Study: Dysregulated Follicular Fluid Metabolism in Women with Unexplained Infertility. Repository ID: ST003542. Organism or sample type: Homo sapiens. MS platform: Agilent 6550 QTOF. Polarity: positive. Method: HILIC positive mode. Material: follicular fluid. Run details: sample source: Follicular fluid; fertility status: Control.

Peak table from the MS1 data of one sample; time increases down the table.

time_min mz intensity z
4.13 136.0849 2.3e3 -
4.13 302.1844 2.2e3 -
4.18 242.1265 8.0e3 -
4.18 833.6430 5.8e3 -
4.18 635.4570 4.1e3 -
4.18 633.4439 2.8e3 -
4.18 318.1453 2.4e3 -
4.18 154.1322 2.2e3 -
4.26 827.6908 7.9e3 1
4.26 781.6160 5.3e3 -
4.26 837.6719 4.8e3 -
4.26 797.6438 4.4e3 -
4.26 252.0337 2.9e3 -
4.26 430.2395 2.3e3 -
4.30 727.5664 5.6e3 -
4.30 825.6169 4.9e3 -
4.30 849.6166 4.5e3 -
4.30 310.1975 4.2e3 -
4.30 579.3946 4.0e3 -
4.30 829.7031 4.0e3 -
4.30 753.5782 3.5e3 -
4.30 533.3432 2.6e3 -
4.30 794.5960 2.4e3 -
4.35 811.5981 9.1e3 1
4.35 897.6269 7.6e3 1
4.35 717.5831 7.4e3 -
4.35 286.1973 6.2e3 -
4.35 745.6129 4.8e3 -
4.35 346.2221 3.4e3 -
4.35 809.5796 3.1e3 -
4.35 807.5647 2.7e3 -
4.35 768.5774 2.6e3 -
4.35 241.2003 2.3e3 -
4.41 769.5541 6.9e3 -
4.46 768.5472 7.9e3 -
4.46 114.8919 3.1e3 -
4.46 130.1055 3.1e3 -
4.46 440.2521 2.4e3 -
4.52 118.0640 8.8e3 -
4.52 144.0795 7.3e3 -
4.52 260.1833 6.0e3 -
4.52 112.8942 5.6e3 -
4.52 701.4035 5.4e3 -
4.52 308.1814 4.2e3 -
4.52 796.5241 3.2e3 -
4.52 575.4846 3.1e3 -
4.52 115.0526 2.7e3 -
4.59 550.3789 9.1e3 -
4.59 146.0587 5.1e3 -
4.59 738.3950 4.7e3 -
4.59 613.2417 3.3e3 -
4.59 523.2431 3.0e3 -
4.59 603.5176 2.7e3 -
4.59 507.3479 2.5e3 -
4.59 553.3043 2.2e3 -
4.64 502.3220 7.0e3 -
4.64 716.4084 7.0e3 -
4.64 506.3535 5.7e3 -
4.64 504.3355 5.3e3 -
4.64 578.3833 5.3e3 -
4.64 580.3980 4.0e3 -
4.64 335.1837 2.5e3 -
4.64 268.2605 2.4e3 -
4.71 459.2445 5.4e3 -
4.71 508.3302 5.0e3 -
4.71 240.2296 4.9e3 -
4.78 343.2923 6.7e3 -
4.84 278.0433 4.5e3 -
4.91 170.1271 6.3e3 -
4.91 553.3704 5.0e3 -
4.91 265.0479 4.9e3 -
4.91 531.3427 4.3e3 -
4.97 563.4220 5.9e3 -
4.97 552.3504 4.8e3 -
4.97 551.3543 4.6e3 -
4.97 188.1374 4.3e3 -
4.97 503.3182 4.1e3 -
4.97 505.3249 3.9e3 -
4.97 225.1686 3.3e3 -
5.04 426.2742 7.9e3 -
5.04 609.3865 5.7e3 1
5.04 356.2322 5.4e3 -
5.04 540.3499 5.3e3 -
5.04 579.3876 5.0e3 -
5.04 410.2701 4.7e3 -
5.04 489.3115 4.0e3 -
5.04 346.2280 4.0e3 -
5.04 312.2029 3.8e3 -
5.04 289.2320 3.7e3 -
5.04 296.2054 3.7e3 -
5.04 406.2425 3.7e3 -
5.04 591.3607 3.6e3 -
5.04 536.3250 3.6e3 -
5.04 375.2547 3.3e3 -
5.04 575.3617 3.3e3 -
5.04 511.3222 3.3e3 -
5.04 557.3616 3.2e3 -
5.04 141.1004 3.2e3 -
5.04 564.3503 2.7e3 -
5.10 232.1521 9.3e3 -
